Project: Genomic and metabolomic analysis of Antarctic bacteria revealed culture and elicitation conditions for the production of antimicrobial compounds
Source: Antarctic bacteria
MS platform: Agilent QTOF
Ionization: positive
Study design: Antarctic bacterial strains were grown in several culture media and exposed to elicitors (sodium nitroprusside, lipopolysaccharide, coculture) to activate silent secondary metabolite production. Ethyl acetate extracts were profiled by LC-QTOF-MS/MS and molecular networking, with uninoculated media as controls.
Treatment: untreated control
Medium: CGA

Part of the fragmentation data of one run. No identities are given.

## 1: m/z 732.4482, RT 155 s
vs (> 50 %): 732.4537
m (4–15 %): 140.0679; 200.0671; 237.1251; 321.2145; 368.1259; 488.2964; 601.3345; 686.1404
w (≤ 4 %): 121.0539; 184.0933; 382.3633; 702.3413; 718.6622

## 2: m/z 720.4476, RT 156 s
vs (> 50 %): 720.4517
m (4–15 %): 373.2329
w (≤ 4 %): 133.0855; 340.1135; 508.3076; 561.3626; 606.3486; 676.4296

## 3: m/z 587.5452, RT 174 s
vs (> 50 %): 587.5486
w (≤ 4 %): 165.8764

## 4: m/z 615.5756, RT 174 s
vs (> 50 %): 615.5784
w (≤ 4 %): 137.0650; 233.1700; 376.2523; 536.4380; 613.7258

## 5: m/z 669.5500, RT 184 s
vs (> 50 %): 669.5547
w (≤ 4 %): 99.0800; 311.2980; 373.2823

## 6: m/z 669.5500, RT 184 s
vs (> 50 %): 373.2810; 669.5545
s (15–50 %): 374.2882
m (4–15 %): 115.0856
w (≤ 4 %): 116.0775; 123.1139; 310.3031; 312.3226; 375.2586; 375.2858; 413.3233; 416.2860; 438.9142; 451.7294

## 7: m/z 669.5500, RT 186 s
vs (> 50 %): 669.5551
w (≤ 4 %): 373.2826; 377.3058; 431.3605; 629.1713

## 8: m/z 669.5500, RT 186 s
vs (> 50 %): 669.5552
w (≤ 4 %): 158.9629; 185.1688; 373.2796; 373.3257; 377.3056; 377.3315; 571.5861; 615.5172; 654.5668

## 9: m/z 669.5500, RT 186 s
vs (> 50 %): 373.2808; 669.5545
s (15–50 %): 374.2834
w (≤ 4 %): 219.1679; 352.3094; 375.2920; 405.3109; 413.3164; 450.9169

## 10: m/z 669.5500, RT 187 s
vs (> 50 %): 669.5563
w (≤ 4 %): 301.2979; 373.2776; 374.2771; 456.3604; 468.3749; 600.7825; 665.7965; 667.7073

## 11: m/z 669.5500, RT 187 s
vs (> 50 %): 669.5540
m (4–15 %): 373.2795
w (≤ 4 %): 87.0426; 261.1693; 374.2745; 377.3247

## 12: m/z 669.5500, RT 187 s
vs (> 50 %): 373.2801; 669.5522
s (15–50 %): 374.2841
m (4–15 %): 87.0406; 115.0841; 226.0902
w (≤ 4 %): 59.0492; 119.0849; 123.1134; 163.0431; 377.3222; 606.3867

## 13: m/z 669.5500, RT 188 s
vs (> 50 %): 669.5538
m (4–15 %): 373.2827
w (≤ 4 %): 76.0811; 137.0659; 284.2326; 329.2524; 374.2818; 375.1118; 375.2792; 605.4299; 665.8857

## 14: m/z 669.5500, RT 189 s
vs (> 50 %): 373.2808; 669.5523
s (15–50 %): 374.2844
m (4–15 %): 115.0866
w (≤ 4 %): 339.1320; 373.6933; 375.2551; 375.2874

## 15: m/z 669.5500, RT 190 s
vs (> 50 %): 669.5547
w (≤ 4 %): 126.8475; 227.8520; 373.2804; 387.2907; 505.9322; 586.5544

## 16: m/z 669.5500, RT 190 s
vs (> 50 %): 669.5569
m (4–15 %): 373.2778
w (≤ 4 %): 87.0472; 111.1216; 137.0655; 147.0669; 395.3353; 468.2028; 580.3635

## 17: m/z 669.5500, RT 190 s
vs (> 50 %): 373.2810; 669.5559
s (15–50 %): 374.2845
m (4–15 %): 112.1157; 137.0656; 356.2888
w (≤ 4 %): 70.0676; 73.0270; 83.0841; 115.0845; 160.0299; 248.1349; 287.1721; 375.2917

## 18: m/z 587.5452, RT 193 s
vs (> 50 %): 587.5461
w (≤ 4 %): 454.9485

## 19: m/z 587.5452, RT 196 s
vs (> 50 %): 587.5462
w (≤ 4 %): 587.1313; 587.4659; 587.9360

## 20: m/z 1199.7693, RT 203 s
vs (> 50 %): 1199.7789
w (≤ 4 %): 219.1714

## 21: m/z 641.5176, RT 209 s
vs (> 50 %): 641.5211
w (≤ 4 %): 99.1166; 250.9988; 283.2561; 519.2471; 627.3691; 638.1580

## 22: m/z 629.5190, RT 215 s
vs (> 50 %): 629.5254
w (≤ 4 %): 373.2819; 374.2897; 475.4467

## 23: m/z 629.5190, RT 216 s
vs (> 50 %): 629.5214
m (4–15 %): 373.2809
w (≤ 4 %): 351.2947; 369.3217; 374.2962; 377.3167; 395.3205; 625.7979; 626.5733

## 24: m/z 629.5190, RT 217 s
vs (> 50 %): 373.2830; 629.5217
s (15–50 %): 374.2843
m (4–15 %): 115.0856; 163.0449
w (≤ 4 %): 85.0981; 375.2867; 530.3615

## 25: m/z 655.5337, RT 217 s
vs (> 50 %): 655.5390
w (≤ 4 %): 373.2845; 399.3043; 400.3084; 429.3404; 519.2563; 523.3535

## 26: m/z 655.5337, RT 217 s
vs (> 50 %): 399.2977; 655.5370
s (15–50 %): 373.2797; 400.2976
m (4–15 %): 96.0891; 374.2882; 387.2879; 401.3012
w (≤ 4 %): 71.0896; 115.0844; 163.0828; 164.0474; 296.2969; 399.0168

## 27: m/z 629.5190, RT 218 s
vs (> 50 %): 629.5235
w (≤ 4 %): 52.0288; 163.0441; 373.2849; 626.7635

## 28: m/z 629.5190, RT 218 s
vs (> 50 %): 373.2816; 629.5203
s (15–50 %): 374.2829
m (4–15 %): 375.2741
w (≤ 4 %): 76.9941; 97.0746; 115.0886; 375.3067; 527.4114

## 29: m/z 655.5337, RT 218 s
vs (> 50 %): 655.5385
w (≤ 4 %): 377.3111; 399.2952; 400.3012; 524.5378; 639.5096; 651.8012

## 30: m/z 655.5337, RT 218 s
vs (> 50 %): 399.2960; 655.5372
s (15–50 %): 373.2786; 374.2822
m (4–15 %): 115.0855; 400.2979
w (≤ 4 %): 212.2348; 257.2584; 371.2800; 371.3087; 373.0042; 375.2932; 487.3386; 599.5209

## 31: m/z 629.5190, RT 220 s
vs (> 50 %): 629.5226
m (4–15 %): 373.2847
w (≤ 4 %): 131.0929; 351.3044; 359.2974; 369.3064; 374.2808; 377.3262; 559.9974; 626.0375; 626.6000

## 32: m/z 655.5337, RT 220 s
vs (> 50 %): 655.5370
w (≤ 4 %): 335.3299; 373.2935; 374.3027; 399.3113; 431.0819; 449.2997

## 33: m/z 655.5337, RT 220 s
vs (> 50 %): 655.5366
m (4–15 %): 400.2952
w (≤ 4 %): 226.8954; 283.2632; 337.2736; 373.2883; 377.3259; 378.3265; 399.3026; 619.5575; 651.5638; 652.3495; 653.1446

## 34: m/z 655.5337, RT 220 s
vs (> 50 %): 373.2794; 655.5380
s (15–50 %): 374.2849; 399.2980; 400.3017
m (4–15 %): 115.0859; 197.0829; 299.1569; 388.2945
w (≤ 4 %): 81.0697; 227.2041; 377.3057; 401.3042; 431.3078

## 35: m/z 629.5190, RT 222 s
vs (> 50 %): 629.5203
w (≤ 4 %): 57.0372; 153.0893; 157.1160; 163.0478; 213.2488; 247.9844; 263.2350; 365.2657; 373.2967; 374.2863; 377.3058; 390.3174; 627.6374

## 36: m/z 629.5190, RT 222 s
vs (> 50 %): 373.2814; 629.5224
s (15–50 %): 374.2853
m (4–15 %): 207.2038; 310.3016
w (≤ 4 %): 71.0839; 115.0882; 162.0675; 163.0481; 302.3026; 345.2449

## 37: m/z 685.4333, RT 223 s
vs (> 50 %): 685.4379

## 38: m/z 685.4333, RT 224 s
vs (> 50 %): 685.4357
w (≤ 4 %): 685.6758

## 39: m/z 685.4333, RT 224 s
vs (> 50 %): 685.4385
w (≤ 4 %): 158.0270

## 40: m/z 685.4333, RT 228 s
vs (> 50 %): 685.4363
w (≤ 4 %): 219.1710

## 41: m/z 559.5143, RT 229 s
vs (> 50 %): 559.5192
w (≤ 4 %): 559.1706; 559.6303; 559.8904

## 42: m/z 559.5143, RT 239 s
vs (> 50 %): 559.5073
s (15–50 %): 323.2512; 496.1187; 513.3353; 515.2927
m (4–15 %): 90.9819; 169.0359; 285.2948
